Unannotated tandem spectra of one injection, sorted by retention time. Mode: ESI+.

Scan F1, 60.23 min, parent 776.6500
++++, >50%: 183.972 392.233
+++, 15-50%: 591.529 385.210 577.571 390.216
++, 4-15%: 758.505 635.555 387.279 184.921 733.559 776.652
+, <4%: 652.667 186.021 759.447 391.281 653.639

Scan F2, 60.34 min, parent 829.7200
++++, >50%: 183.982
+++, 15-50%: 811.709 688.643
++, 4-15%: 630.610 771.517 667.778 184.986
+, <4%: 770.559 787.637 629.619 644.669 687.716 628.606 647.586 812.689

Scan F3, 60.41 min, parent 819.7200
++++, >50%: 184.017
+++, 15-50%: 185.028 634.602 801.657
++, 4-15%: 463.259 186.019 760.611 695.689 761.667 673.741
+, <4%: 704.641 678.700 548.653 802.522 696.749 235.971 481.213 459.379

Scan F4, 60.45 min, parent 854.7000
++++, >50%: 713.668 184.022
+++, 15-50%: 655.590 795.643
++, 4-15%: 794.777 796.667 819.501 836.652 837.574 504.273
+, <4%: 599.518 581.552 769.585 767.653 671.677 712.655 580.591 185.134

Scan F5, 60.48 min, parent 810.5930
++++, >50%: 630.641 184.026 751.554
+++, 15-50%: 648.648 625.526
++, 4-15%: 537.483 767.611 632.690 627.625 551.529 750.633 669.617 792.581 618.644 752.565 793.615
+, <4%: 523.559 565.505

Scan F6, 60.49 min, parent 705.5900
++++, >50%: 184.005
+++, 15-50%: 579.357
++, 4-15%: 687.625 184.968
+, <4%: 453.262 580.343 392.333 564.648 186.068 393.309 688.627

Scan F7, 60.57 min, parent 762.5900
++++, >50%: 184.027
+++, 15-50%: 577.542 185.003
++, 4-15%: 621.632 185.999
+, <4%: 378.261 744.550 506.375 745.532

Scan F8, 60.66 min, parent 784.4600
++++, >50%: 184.002 408.389
+++, 15-50%: 725.518 724.536 390.337 410.435 766.880 407.417 767.507
++, 4-15%: 409.451 392.420 342.001 599.633 601.500 446.379 185.021 765.815 643.581

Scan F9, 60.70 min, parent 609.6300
++++, >50%: 591.625
+++, 15-50%: 268.269 269.270
++, 4-15%: 355.029 592.555 286.261
+, <4%: 287.264 341.342 340.346 553.366

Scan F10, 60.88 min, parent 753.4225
++++, >50%: 392.276 393.265 379.358
+++, 15-50%: 361.278 735.601 736.387 362.241 612.550 364.242
++, 4-15%: 365.228 339.947 390.289 710.553 389.405 694.533 629.592 697.552
+, <4%: 709.592

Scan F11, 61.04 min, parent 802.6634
++++, >50%: 184.040 661.637
+++, 15-50%: 603.572
++, 4-15%: 759.628 802.661
+, <4%: 784.684 617.666 743.361 185.023 785.664 760.636 662.562 647.805 744.505 619.671 418.411

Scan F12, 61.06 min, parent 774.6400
++++, >50%: 184.031
+++, 15-50%: 390.259 633.599
++, 4-15%: 731.552 756.680 385.276
+, <4%: 589.662 185.073 732.540 510.486 651.699 606.592 757.679

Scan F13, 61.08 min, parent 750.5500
++++, >50%: 364.235 390.245
+++, 15-50%: 387.245 732.514 392.273 361.243 609.518
++, 4-15%: 183.986 365.212 359.242 626.593 707.502
+, <4%: 185.002 266.231 366.314 386.273 510.376 733.744

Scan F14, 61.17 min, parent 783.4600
++++, >50%: 723.498 724.490
+++, 15-50%: 183.995 599.522
++, 4-15%: 600.497 409.391 407.355 766.529 184.967 642.633
+, <4%: 408.421 739.543 391.354 765.591 628.512 389.355 725.427 629.571

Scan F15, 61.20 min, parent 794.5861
++++, >50%: 183.999 653.583
+++, 15-50%: 735.522 523.474
++, 4-15%: 614.631 521.462 549.547 776.410 777.596 495.432 535.576 264.202 670.646
+, <4%: 537.515 738.738 609.511 632.718 652.555

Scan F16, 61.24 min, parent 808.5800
++++, >50%: 183.962 749.505
+++, 15-50%: 537.460 625.504 667.676
++, 4-15%: 750.527 765.639 535.451 628.625 420.295 448.303 790.430 549.483 623.592 392.344 646.679 791.568 523.445

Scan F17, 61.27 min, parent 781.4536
++++, >50%: 407.394
+++, 15-50%: 389.403 764.449 721.499
++, 4-15%: 722.511 339.936 763.805 656.668 184.003 640.604 392.316 657.747 393.313 420.329 627.593
+, <4%: 762.862 421.271 597.574

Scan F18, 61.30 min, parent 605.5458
++++, >50%: 605.554
+++, 15-50%: 265.211
++, 4-15%: 267.205 321.238 247.172 531.516 341.258
+, <4%: 587.477 249.194 135.037 151.068 149.033 165.084 549.509 266.200 137.043 163.133 323.276

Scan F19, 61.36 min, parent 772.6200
++++, >50%: 184.006
+++, 15-50%: 631.563
++, 4-15%: 729.516
+, <4%: 754.533 600.512 755.537 713.627 730.584 504.420 578.508 184.995 194.898 649.578 434.285 460.206 508.456 433.214 459.312

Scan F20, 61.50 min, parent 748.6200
++++, >50%: 364.263 184.027
+++, 15-50%: 385.253 607.580 730.529
++, 4-15%: 184.990 390.257 705.527 563.524
+, <4%: 186.087 731.561 359.272 605.511 625.605 650.671 606.596 266.308 388.341

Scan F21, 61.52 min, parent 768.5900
++++, >50%: 627.538
+++, 15-50%: 184.009 709.527
+, <4%: 725.513 628.517 495.449 523.406 750.693 585.580 341.303 710.522

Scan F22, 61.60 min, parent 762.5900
++++, >50%: 183.997
+++, 15-50%: 577.512 621.574 184.987
++, 4-15%: 185.989
+, <4%: 378.307 744.439 578.207 385.285 719.500

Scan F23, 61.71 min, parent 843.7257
++++, >50%: 184.013
+++, 15-50%: 681.700 825.682
++, 4-15%: 505.222 680.754 459.241
+, <4%: 719.695 785.566 826.678 658.580 682.343 729.478 784.556 236.037 720.714 506.369 185.144 702.808

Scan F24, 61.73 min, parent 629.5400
++++, >50%: 341.271
+++, 15-50%: 342.260 343.288 345.254
++, 4-15%: 271.187 289.188 267.195
+, <4%: 203.127 611.579 555.544 612.600 264.270 163.063 327.220 175.090 201.071 573.574 270.251

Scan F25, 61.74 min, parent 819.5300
++++, >50%: 183.976 463.401
+++, 15-50%: 445.458 634.600 185.063
++, 4-15%: 802.511 678.610 801.712 321.909 800.833 695.726 759.522 673.750 760.626 464.179 548.499
+, <4%: 186.099 236.067

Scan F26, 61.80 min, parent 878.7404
++++, >50%: 603.530 579.450
+++, 15-50%: 819.626 861.697
+, <4%: 604.200 860.804 467.350 605.538 183.995 580.292 737.779 731.556 551.521

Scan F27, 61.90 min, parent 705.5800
++++, >50%: 184.010
++, 4-15%: 687.596 579.362 185.006
+, <4%: 449.357 186.061 453.265 564.586 393.379 392.319 423.387 649.565

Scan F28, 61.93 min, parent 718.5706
++++, >50%: 184.004 577.520
+, <4%: 478.422 700.528 184.958 701.585

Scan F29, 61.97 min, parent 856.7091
++++, >50%: 184.017
+++, 15-50%: 715.678
++, 4-15%: 601.463 575.430 769.511 599.491 281.130 797.592
+, <4%: 838.831 839.733 796.666 592.486 581.581 673.628 184.971 798.599 573.476 579.560

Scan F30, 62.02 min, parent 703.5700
++++, >50%: 184.001
+++, 15-50%: 685.579
++, 4-15%: 364.250 365.256
+, <4%: 339.273 340.288 605.537 686.424 695.196

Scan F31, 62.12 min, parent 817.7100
++++, >50%: 184.025
+++, 15-50%: 799.716
++, 4-15%: 632.616 185.006 676.654 758.567
+, <4%: 759.548 505.274 186.058 703.522 606.606 631.664 801.667 236.071 800.594

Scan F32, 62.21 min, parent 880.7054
++++, >50%: 183.999
+++, 15-50%: 605.633 739.664 821.691 579.508 621.546 604.541
++, 4-15%: 793.547 580.488 863.723 581.504 607.645 862.643 594.667 286.984 603.527 283.032
+, <4%: 578.585

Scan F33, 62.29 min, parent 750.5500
++++, >50%: 364.235 390.234
+++, 15-50%: 387.267 732.533 392.253 361.223
++, 4-15%: 609.586 359.193 365.246 183.996 366.227
+, <4%: 626.602 707.602 386.258 185.000 733.397 391.217 292.340

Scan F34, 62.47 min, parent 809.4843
++++, >50%: 435.415
+++, 15-50%: 417.435 792.328
++, 4-15%: 339.970 749.537 184.011
+, <4%: 750.532 333.311 321.265 319.303 347.351 305.239

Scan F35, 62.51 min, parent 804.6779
++++, >50%: 605.532 183.967
+++, 15-50%: 745.477
++, 4-15%: 663.607 533.427 746.548 619.627 547.520 420.363
+, <4%: 787.546 786.602 621.470 561.574 761.555 184.951 385.311 566.520 418.329

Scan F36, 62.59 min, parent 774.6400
++++, >50%: 183.997
+++, 15-50%: 390.247 731.502
++, 4-15%: 633.548 385.225 756.690 589.619
+, <4%: 184.888 732.549 757.662 510.416 575.590 651.560

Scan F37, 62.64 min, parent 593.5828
++++, >50%: 337.283 585.114 281.235 319.295
+++, 15-50%: 309.278 297.265 155.113 183.174 575.493 197.138 211.156 169.114 141.145 225.205 239.274 127.051 576.473
++, 4-15%: 327.340

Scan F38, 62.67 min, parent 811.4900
++++, >50%: 435.445 437.439 436.455
+++, 15-50%: 794.419 417.407 419.445 418.430
++, 4-15%: 184.004 340.043 793.401 751.529 341.994 630.601 752.555 340.999 631.633 648.641
+, <4%: 537.585

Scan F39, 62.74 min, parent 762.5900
++++, >50%: 184.011
+++, 15-50%: 577.544 185.013
++, 4-15%: 621.593 186.006 762.598
+, <4%: 378.362 744.614 385.350 497.409 745.709 719.578

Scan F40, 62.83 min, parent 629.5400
++++, >50%: 341.264
+++, 15-50%: 342.273 343.276 345.243
++, 4-15%: 271.189 289.213 611.442 267.185
+, <4%: 163.081 327.257 612.456 555.515 175.073 264.317 270.183 203.206 269.161 346.342

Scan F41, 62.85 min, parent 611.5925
++++, >50%: 356.020 593.610 355.054
+++, 15-50%: 357.048 307.213
++, 4-15%: 594.792 283.193 596.054 339.217 555.477 299.352 595.402 327.348 298.332 282.123 244.215 269.303 313.250

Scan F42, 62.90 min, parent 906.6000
++++, >50%: 183.981 770.690 646.563
+++, 15-50%: 847.667 821.659 889.790 605.641 888.680 283.057 765.776
++, 4-15%: 723.683 286.959 649.482 622.528 863.717 860.599 784.611 648.654

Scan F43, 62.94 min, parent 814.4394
++++, >50%: 629.575 184.018
+++, 15-50%: 476.384 392.253 796.672
++, 4-15%: 420.316 755.516 423.374 797.638 795.746 495.510 673.583 628.610 339.253 364.258 390.265 185.030
+, <4%: 754.566

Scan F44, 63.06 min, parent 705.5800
++++, >50%: 184.018
++, 4-15%: 579.364 687.609 184.971
+, <4%: 564.583 186.106 453.230 392.335

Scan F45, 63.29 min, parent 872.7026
++++, >50%: 183.995
++, 4-15%: 855.779 687.716 771.556 757.594 854.586 608.550 575.583 785.460
+, <4%: 813.700 599.637 612.677 601.478 235.996 184.847 590.583 673.716 837.822

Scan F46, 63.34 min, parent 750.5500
++++, >50%: 364.248 390.286
+++, 15-50%: 387.275 732.558 392.272 361.262 609.542
++, 4-15%: 365.302 359.276 184.018 626.650
+, <4%: 707.571 366.329 266.265 386.266 510.230 733.517 184.998

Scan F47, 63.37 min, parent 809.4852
++++, >50%: 435.424
+++, 15-50%: 417.410 749.525 184.037 750.551 792.463
++, 4-15%: 339.961 791.847 625.521
+, <4%: 537.578 626.598 790.871 538.612 684.733 185.048 685.699 628.622 333.311

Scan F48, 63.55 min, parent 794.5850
++++, >50%: 653.554 183.989
+++, 15-50%: 735.516 523.482
++, 4-15%: 521.449 549.501 535.467 537.528 614.646 776.550 495.495 777.582 670.676 551.489 509.510
+, <4%: 457.243 522.456 648.706

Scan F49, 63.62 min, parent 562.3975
++++, >50%: 544.467
+++, 15-50%: 545.408 280.224 279.269 255.188
++, 4-15%: 256.201 526.537 450.291 426.179 527.457 136.082 502.109 237.250 438.225 475.383 223.178 326.166 534.611

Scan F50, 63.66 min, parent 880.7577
++++, >50%: 605.557
+++, 15-50%: 579.473 863.657
++, 4-15%: 581.479 553.480 606.181
+, <4%: 607.503 184.021 621.520 821.720 837.612 739.701 580.353 793.585 467.337

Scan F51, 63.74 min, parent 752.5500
++++, >50%: 392.247
+++, 15-50%: 361.247 734.559 364.216 611.540
++, 4-15%: 389.274
+, <4%: 390.224 481.376 365.254 495.529 709.581 507.492 391.311 509.442 393.078 479.479 693.411 735.630

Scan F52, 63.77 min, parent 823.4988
++++, >50%: 449.404 431.451
+++, 15-50%: 184.014 552.575 551.500 805.775 550.508 549.609 806.571 339.927 763.581 764.653
++, 4-15%: 524.557 638.670 682.705 523.440 765.592 578.582

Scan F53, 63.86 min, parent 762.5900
++++, >50%: 183.997
+++, 15-50%: 577.512 185.000
++, 4-15%: 186.004 621.555 378.229
+, <4%: 744.730 385.263 563.518 578.432 497.404

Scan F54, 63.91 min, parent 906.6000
++++, >50%: 631.581 889.796 847.570 184.081
+++, 15-50%: 579.616 605.642 607.664 888.676 646.572 821.653 770.720
++, 4-15%: 782.658 577.528 624.633 645.527 649.788 597.558 635.796

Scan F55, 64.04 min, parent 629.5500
++++, >50%: 341.277
+++, 15-50%: 342.285 343.277 345.246
++, 4-15%: 271.205 289.221 611.610
+, <4%: 267.199 203.127 189.155 269.271 270.294 612.505 346.321 163.106 187.100 327.262 395.378

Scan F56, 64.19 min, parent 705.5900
++++, >50%: 184.027
+++, 15-50%: 579.377
++, 4-15%: 687.627 184.978
+, <4%: 186.017 564.576 675.732 688.618 453.166 607.648

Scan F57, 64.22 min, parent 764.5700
++++, >50%: 623.507
+++, 15-50%: 184.006 579.573 378.282 746.556 705.518
++, 4-15%: 493.454 551.591 387.252 185.002 521.453 721.530 605.627 495.534 627.617 577.506 186.051 747.615

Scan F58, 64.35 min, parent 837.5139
++++, >50%: 463.457 652.570 445.457
+++, 15-50%: 778.638
++, 4-15%: 820.491 184.020 339.955 651.540 777.611 819.671 563.532
+, <4%: 577.572 565.525 537.537 564.551 706.574 566.609 654.667

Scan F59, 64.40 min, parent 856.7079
++++, >50%: 184.024
+++, 15-50%: 839.737 769.491
++, 4-15%: 581.658 797.571 770.595 537.550 838.664 580.646 715.734 575.497 547.619 673.569 798.668 585.568 821.765
+, <4%: 583.555 771.757

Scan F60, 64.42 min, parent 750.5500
++++, >50%: 364.246 390.271
+++, 15-50%: 387.264 732.570 392.271 361.243
++, 4-15%: 609.605 359.248 365.247 184.006
+, <4%: 626.602 366.221 266.260 750.556 707.561 386.262 733.543 185.040

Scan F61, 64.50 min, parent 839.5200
++++, >50%: 465.475 463.452 464.471 445.455
+++, 15-50%: 447.465 654.558 446.489 822.473 780.638 821.460 779.608
++, 4-15%: 658.672 339.971 659.628 341.981 340.960 676.687 565.603

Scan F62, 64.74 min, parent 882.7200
++++, >50%: 865.696 183.989
+++, 15-50%: 622.606 623.623 535.400 537.521 536.481 795.663 601.579 847.725 283.001
++, 4-15%: 864.441 823.739 797.734 583.560 561.549 611.423 286.932

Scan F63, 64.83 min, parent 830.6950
++++, >50%: 689.649 183.998
+++, 15-50%: 771.470
++, 4-15%: 813.670 668.623 772.527 705.546 631.566 549.512 509.428 575.595 690.545 645.684
+, <4%: 812.663 647.519 573.541 561.574 184.820

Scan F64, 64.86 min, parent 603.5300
++++, >50%: 603.537 265.215
+++, 15-50%: 341.352 319.214
++, 4-15%: 321.239 196.995 585.465 529.482 247.243 263.197 339.268 267.294 571.425 547.449 266.298 313.273 245.255
+, <4%: 586.420

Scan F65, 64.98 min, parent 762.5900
++++, >50%: 184.002
+++, 15-50%: 577.528 184.987
++, 4-15%: 186.007
+, <4%: 621.579 378.248 744.512 719.473 385.261 524.409 497.423

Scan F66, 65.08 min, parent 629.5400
++++, >50%: 341.285
+++, 15-50%: 342.300 343.290 345.261
++, 4-15%: 271.220 289.199 611.561 267.235
+, <4%: 573.610 163.134 555.655 327.344 173.144 205.223 204.125 270.188 187.138 612.563

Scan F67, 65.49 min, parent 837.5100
++++, >50%: 652.543 463.457 778.635
+++, 15-50%: 445.436
++, 4-15%: 183.992 777.603 651.543 819.873 820.597 565.523 564.648 339.960 566.569 537.490 563.597 551.551 578.669 577.639

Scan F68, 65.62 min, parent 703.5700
++++, >50%: 184.001
+++, 15-50%: 685.573
++, 4-15%: 364.204 365.238
+, <4%: 340.296 339.255 605.578 695.301

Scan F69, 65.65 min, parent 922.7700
++++, >50%: 905.797 577.532 576.527
+++, 15-50%: 575.534 623.499 651.564
++, 4-15%: 649.526 625.623 887.782 648.512
+, <4%: 601.514 624.520 573.522 311.185 650.564 313.180 863.745 603.486

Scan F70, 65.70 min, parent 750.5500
++++, >50%: 364.227 390.262
+++, 15-50%: 387.268 732.558 392.261 361.231
++, 4-15%: 609.529 365.259 359.293 184.077
+, <4%: 266.280 707.572 626.577 366.321 386.277 185.059 385.277 510.274

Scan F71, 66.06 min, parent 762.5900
++++, >50%: 184.010
+++, 15-50%: 577.538 185.004
++, 4-15%: 185.990 378.226 621.659
+, <4%: 744.467 719.555 745.673 385.319

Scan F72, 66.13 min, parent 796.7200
++++, >50%: 551.510 523.492 550.499
+++, 15-50%: 522.480 496.465 497.456 525.506 524.498 579.544 779.724 549.498 495.463 578.550
++, 4-15%: 521.469 183.994 459.238 655.589 737.538

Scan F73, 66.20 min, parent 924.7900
++++, >50%: 907.793
+++, 15-50%: 577.540 576.548
++, 4-15%: 625.547 605.571 651.561 603.547 627.589 624.530 604.573 650.572 575.507 626.625 602.544 653.583 889.848 652.576
+, <4%: 906.763

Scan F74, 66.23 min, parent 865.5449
++++, >50%: 491.482 473.508
++, 4-15%: 848.450 339.962
+, <4%: 492.120 806.607 361.398 347.311 403.449 375.342 847.319 389.423 333.320 377.336 305.262

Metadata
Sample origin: Homo sapiens
MS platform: LTQ Orbitrap Velos
Study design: Lipidomics of human 2B4 cells mock-infected or infected with icSARS-CoV or the icSARS-CoV delta ORF6 mutant at MOI 5. Cells were harvested over a time course from 0 to 72 h post-infection, with replicates per group.
Preparation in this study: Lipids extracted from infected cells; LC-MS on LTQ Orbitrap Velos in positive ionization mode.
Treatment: mock infection
Strain: 2B4
Method: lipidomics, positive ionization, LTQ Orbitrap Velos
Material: cells
Dose: MOI 5
Time: 0 h post-infection
Title: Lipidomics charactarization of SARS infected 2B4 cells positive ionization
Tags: proteomics
Repository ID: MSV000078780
